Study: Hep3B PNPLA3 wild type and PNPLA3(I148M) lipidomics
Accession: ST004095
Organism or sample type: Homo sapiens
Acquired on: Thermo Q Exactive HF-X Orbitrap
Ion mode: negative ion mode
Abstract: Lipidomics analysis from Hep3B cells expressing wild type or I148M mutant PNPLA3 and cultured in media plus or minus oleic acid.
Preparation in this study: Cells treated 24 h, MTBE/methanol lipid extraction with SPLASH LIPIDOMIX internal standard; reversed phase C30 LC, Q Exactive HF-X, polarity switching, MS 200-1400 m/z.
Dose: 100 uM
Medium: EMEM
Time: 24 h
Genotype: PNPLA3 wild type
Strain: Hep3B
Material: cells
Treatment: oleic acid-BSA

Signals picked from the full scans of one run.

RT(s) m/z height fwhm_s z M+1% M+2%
328 839.6186 1.9e5 17 - - -
328 357.2799 1.5e5 9 1 34 -
328 297.1529 1.5e5 16 - - -
328 349.2360 1.5e5 11 - - -
328 452.9223 1.4e5 17 - - -
328 440.8883 1.2e5 14 - - -
328 300.9747 1.1e5 16 - - -
328 417.2234 9.8e4 9 - - -
328 760.5851 8.8e4 12 - - -
328 650.8679 7.1e4 14 - - -
328 533.1431 6.8e4 10 - - -
328 411.2064 6.6e4 7 - - -
328 534.8869 6.6e4 10 - - -
328 517.1483 6.5e4 9 - - -
328 585.4863 6.5e4 10 - - -
328 482.8764 6.2e4 14 - - -
328 717.6106 6.2e4 14 - - -
328 315.2537 6.0e4 16 - - -
328 297.2432 5.8e4 19 - - -
328 298.9569 5.7e4 12 - - -
328 566.9047 5.2e4 15 - - -
328 333.0951 5.1e4 17 - - -
328 379.1790 5.0e4 8 - - -
328 556.8804 4.8e4 15 - - -
328 297.1618 4.7e4 16 - - -
328 524.8503 4.1e4 11 - - -
328 604.8717 3.7e4 9 - - -
329 264.9342 2.6e5 13 - - -
329 310.9309 2.1e5 12 - - -
329 514.8927 2.1e5 14 - - -
329 304.9139 1.7e5 12 - - -
329 294.9501 1.5e5 15 - - -
329 715.6125 1.4e5 13 - - -
329 214.4097 1.3e5 13 - - -
329 299.9189 1.0e5 12 - - -
329 662.4220 1.0e5 7 1 51 -
329 576.8631 8.5e4 11 - - -
329 550.8635 8.2e4 7 - - -
329 588.8972 8.2e4 13 - - -
329 288.9364 7.6e4 15 - - -
329 618.8510 7.1e4 15 - - -
329 492.8991 7.1e4 15 - - -
329 498.9180 7.0e4 12 - - -
329 560.8868 6.9e4 5 - - -
329 468.8963 6.5e4 6 - - -
329 400.9090 6.4e4 13 - - -
329 265.1478 6.3e4 13 - - -
329 602.8745 5.9e4 11 - - -
329 637.4320 5.1e4 4 - - -
329 598.8545 4.7e4 17 - - -
329 302.8287 4.2e4 13 - - -
329 540.9060 3.9e4 17 - - -
329 378.9181 2.9e5 15 - - -
329 811.5820 2.5e5 17 1 54 -
329 520.9097 1.1e5 18 - - -
329 362.9415 9.0e4 12 - - -
329 372.9013 8.9e4 15 - - -
329 207.0882 7.5e4 19 - - -
329 830.5945 6.7e4 14 - - -
329 781.5289 6.3e4 6 - - -
329 227.0921 4.3e4 18 - - -
329 366.2260 4.2e4 8 - - -
329 414.8895 4.0e4 6 - - -
329 666.8422 3.7e4 8 - - -
330 861.5924 1.9e5 15 1 34 -
330 795.6353 1.7e5 17 - - -
330 368.9613 1.2e5 23 - - -
330 239.0922 5.4e4 19 - - -
330 280.9829 4.2e4 21 - - -
354 210.9687 5.1e4 90 - - -
356 533.2916 3.9e4 7 1 38 -
359 622.4090 7.1e4 16 1 35 -
362 596.3933 1.1e5 15 1 37 -
363 534.3564 2.0e5 8 1 28 -
365 508.3405 1.0e5 8 1 32 -
369 764.6068 6.7e4 28 - - -
370 314.1121 6.6e4 82 - - -
372 859.5873 2.5e5 18 - - -
372 861.5923 5.7e4 16 - - -
372 716.6164 3.9e4 12 - - -
372 811.5821 1.2e5 15 1 42 -
372 795.6355 5.8e4 15 - - -
372 760.5853 5.5e4 19 1 35 -
373 743.5947 5.7e4 24 1 63 -
374 860.5903 1.6e5 18 - - -
375 742.6319 1.3e5 30 1 46 -
375 446.3764 6.3e4 11 1 41 -
376 839.6186 7.3e4 15 1 65 28
377 715.6134 6.9e4 20 - - -
390 214.4111 4.1e4 17 - - -
393 207.9306 3.4e5 6 - - -
393 220.8770 3.1e5 4 - - -
393 216.8791 2.9e5 4 - - -
393 219.8781 2.4e5 5 - - -
393 218.8774 1.8e5 4 - - -
393 221.8783 1.6e5 5 - - -
393 224.8799 1.6e5 5 - - -
393 299.9189 1.1e5 5 - - -
393 232.9305 1.1e5 6 - - -
393 362.8753 6.3e4 7 - - -
